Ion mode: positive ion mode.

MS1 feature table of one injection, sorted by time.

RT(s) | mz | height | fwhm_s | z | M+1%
54 | 204.873 | 1.2e1 | 3 | - | -
56 | 161.094 | 3.3e1 | 4 | - | -
56 | 120.068 | 1.8e1 | 6 | - | -
56 | 1067.310 | 3.1e1 | 3 | - | -
56 | 432.171 | 2.6e1 | 4 | - | -
56 | 204.091 | 2.0e1 | 3 | - | -
57 | 725.210 | 3.4e1 | 3 | - | -
57 | 115.042 | 2.5e1 | 5 | - | -
57 | 134.047 | 3.4e1 | 4 | - | -
58 | 775.142 | 2.2e1 | 5 | - | -
58 | 1139.255 | 1.6e1 | 3 | - | -
59 | 486.036 | 2.4e1 | 3 | - | -
59 | 306.012 | 2.3e1 | 7 | - | -
61 | 592.998 | 1.1e1 | 3 | - | -
62 | 277.968 | 2.9e1 | 3 | - | -
62 | 285.920 | 1.4e1 | 3 | - | -
62 | 487.047 | 6.1e0 | 4 | - | -
62 | 286.922 | 1.4e1 | 3 | - | -
62 | 333.966 | 8.1e0 | 4 | - | -
63 | 128.952 | 1.7e1 | 4 | - | -
63 | 113.969 | 1.4e1 | 4 | - | -
63 | 123.054 | 7.2e0 | 4 | - | -
63 | 396.038 | 2.5e1 | 6 | - | -
64 | 368.008 | 1.1e1 | 3 | - | -
64 | 114.970 | 8.3e0 | 5 | - | -
64 | 184.079 | 6.4e0 | 4 | - | -
64 | 128.036 | 6.1e0 | 3 | - | -
65 | 177.958 | 6.1e0 | 4 | - | -
65 | 205.956 | 3.1e1 | 7 | - | -
66 | 113.965 | 1.9e1 | 8 | - | -
66 | 333.963 | 1.2e1 | 4 | - | -
66 | 205.953 | 2.4e1 | 9 | - | -
66 | 286.929 | 1.6e1 | 5 | - | -
66 | 111.032 | 5.1e0 | 5 | - | -
67 | 189.043 | 1.4e1 | 5 | - | -
67 | 116.031 | 5.1e0 | 3 | - | -
67 | 134.049 | 1.3e1 | 5 | - | -
68 | 157.012 | 2.0e1 | 3 | - | -
68 | 115.040 | 1.5e1 | 5 | - | -
68 | 171.022 | 4.1e0 | 3 | - | -
68 | 297.087 | 4.1e0 | 6 | - | -
69 | 119.089 | 5.1e0 | 5 | - | -
70 | 276.125 | 3.4e1 | 5 | - | -
70 | 114.975 | 1.1e1 | 5 | - | -
71 | 158.964 | 2.4e1 | 8 | - | -
71 | 146.087 | 6.1e0 | 4 | - | -
72 | 130.969 | 2.0e1 | 13 | - | -
72 | 396.040 | 1.9e1 | 6 | - | -
72 | 155.001 | 7.3e0 | 5 | - | -
73 | 169.990 | 9.1e0 | 4 | - | -
73 | 117.946 | 4.1e0 | 4 | - | -
73 | 113.963 | 2.2e1 | 4 | - | -
73 | 495.020 | 1.3e1 | 4 | - | -
73 | 298.992 | 4.1e0 | 3 | - | -
74 | 128.958 | 2.7e1 | 8 | - | -
74 | 275.994 | 2.4e1 | 6 | - | -
74 | 115.044 | 1.2e1 | 4 | - | -
74 | 143.964 | 1.0e1 | 3 | - | -
74 | 127.039 | 9.1e0 | 6 | - | -
74 | 101.974 | 4.1e0 | 3 | - | -
74 | 102.065 | 4.1e0 | 5 | - | -
75 | 138.054 | 6.9e0 | 3 | - | -
75 | 112.958 | 5.1e0 | 3 | - | -
75 | 145.044 | 5.1e0 | 3 | - | -
76 | 152.058 | 2.3e1 | 4 | - | -
76 | 189.049 | 9.6e0 | 6 | - | -
76 | 102.090 | 5.4e0 | 6 | - | -
76 | 119.095 | 9.1e0 | 5 | - | -
77 | 129.024 | 9.1e0 | 4 | - | -
77 | 260.975 | 1.3e1 | 5 | - | -
77 | 273.979 | 1.1e1 | 3 | - | -
78 | 130.050 | 2.1e1 | 3 | - | -
78 | 145.968 | 1.6e1 | 5 | - | -
78 | 148.066 | 1.5e1 | 4 | - | -
78 | 217.956 | 1.4e1 | 3 | - | -
78 | 101.025 | 1.3e1 | 4 | - | -
78 | 405.986 | 7.0e0 | 5 | - | -
78 | 145.927 | 3.8e0 | 5 | - | -
79 | 322.095 | 1.4e1 | 4 | - | -
79 | 152.051 | 1.0e1 | 4 | - | -
79 | 202.958 | 7.1e0 | 6 | - | -
79 | 605.060 | 2.3e0 | 4 | - | -
80 | 143.042 | 1.5e1 | 3 | - | -
80 | 158.963 | 3.2e1 | 8 | - | -
80 | 175.109 | 1.2e1 | 4 | - | -
81 | 222.062 | 1.0e1 | 4 | - | -
81 | 115.035 | 7.1e0 | 3 | - | -
81 | 113.028 | 1.7e1 | 4 | - | -
81 | 514.144 | 5.1e0 | 5 | - | -
81 | 401.932 | 3.0e0 | 5 | - | -
82 | 143.956 | 1.6e1 | 5 | - | -
82 | 125.026 | 1.3e1 | 4 | - | -
82 | 148.062 | 1.8e1 | 5 | - | -
83 | 114.968 | 1.5e1 | 3 | - | -
83 | 101.022 | 6.1e0 | 4 | - | -
84 | 189.042 | 1.4e1 | 5 | - | -
84 | 302.972 | 1.3e1 | 3 | - | -
84 | 364.073 | 8.1e0 | 3 | - | -
84 | 322.584 | 7.9e0 | 6 | - | -
84 | 139.970 | 4.1e0 | 6 | - | -
